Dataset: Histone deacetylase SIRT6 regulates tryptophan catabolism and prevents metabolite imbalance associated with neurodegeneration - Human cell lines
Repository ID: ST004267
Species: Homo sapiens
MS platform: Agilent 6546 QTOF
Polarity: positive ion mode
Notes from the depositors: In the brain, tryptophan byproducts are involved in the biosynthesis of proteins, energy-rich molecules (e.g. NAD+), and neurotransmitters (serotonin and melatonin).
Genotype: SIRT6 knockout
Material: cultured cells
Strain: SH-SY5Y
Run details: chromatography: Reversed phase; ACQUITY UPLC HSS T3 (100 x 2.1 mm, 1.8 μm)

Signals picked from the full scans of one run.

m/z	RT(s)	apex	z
102.115	69	2.3e5	-
200.766	70	2.7e5	3
215.223	70	2.6e5	1
263.244	70	1.6e5	1
229.099	72	5.0e5	3
129.138	72	2.3e5	1
343.144	73	2.2e5	2
141.958	74	3.3e5	-
151.036	75	1.2e7	1
73.532	75	1.2e7	-
110.009	75	6.3e6	1
74.032	75	2.4e6	-
74.530	75	2.1e6	1
53.018	75	1.7e6	1
223.989	75	1.2e6	-
265.015	75	1.1e6	-
94.045	75	1.0e6	-
224.990	75	3.7e5	-
225.986	75	3.4e5	1
266.016	75	3.3e5	-
267.013	75	3.2e5	1
53.519	75	2.8e5	-
68.982	75	2.6e5	-
54.017	75	2.3e5	-
94.546	75	2.1e5	-
95.044	75	2.0e5	-
130.522	75	1.9e5	-
75.032	75	1.6e5	-
128.019	75	1.5e5	1
255.939	75	1.5e5	1
81.520	77	1.6e6	-
125.986	77	1.1e6	1
158.165	77	6.8e5	1
61.007	77	4.3e5	-
188.175	77	1.5e5	1
251.160	77	1.5e5	1
167.012	78	1.0e6	1
239.966	78	2.8e5	1
265.111	78	2.6e5	1
84.959	78	1.7e5	-
147.113	79	1.6e6	1
74.060	79	1.6e5	-
146.165	80	1.2e7	1
64.016	80	8.8e6	1
156.076	80	5.1e5	1
175.119	80	2.2e5	-
90.976	82	2.2e6	1
203.223	82	1.0e6	1
204.957	82	3.9e5	1
272.944	82	3.2e5	1
177.996	82	2.5e5	1
340.931	82	1.7e5	1
408.918	82	1.5e5	1
158.964	83	8.2e5	-
226.951	86	9.9e5	-
294.938	86	1.5e5	-
206.055	87	1.1e6	1
216.922	87	3.6e5	-
280.091	87	3.0e5	-
191.040	87	1.8e5	-
80.948	88	4.2e5	-
104.107	98	1.1e6	1
169.058	98	2.5e5	1
265.111	99	9.7e5	1
162.112	99	8.1e5	1
146.117	99	6.6e5	-
203.052	99	5.2e5	1
137.071	99	4.4e5	1
138.052	99	3.1e5	1
143.031	99	1.9e5	-
256.820	99	1.8e5	-
198.862	99	1.7e5	-
219.026	99	1.5e5	-
254.823	99	1.5e5	-
116.070	101	2.0e6	1
132.077	101	1.6e6	1
80.948	101	5.6e5	-
138.906	101	3.4e5	-
140.903	101	2.3e5	-
96.922	101	1.9e5	-
82.945	101	1.8e5	-
196.865	101	1.7e5	-
114.066	102	3.8e5	-
178.992	103	6.4e5	-
160.133	103	3.3e5	1
220.008	103	2.4e5	1
200.974	103	2.1e5	-
157.010	103	2.1e5	-
258.933	103	1.7e5	-
162.050	103	1.6e5	-
170.042	103	1.5e5	1
140.068	104	5.3e5	1
134.027	104	1.6e5	-
374.036	106	7.0e5	1
431.995	106	2.5e5	1
308.091	107	6.7e6	1
330.073	107	3.8e6	1
352.054	107	1.1e6	1
637.156	107	5.2e5	1
346.046	107	4.6e5	1
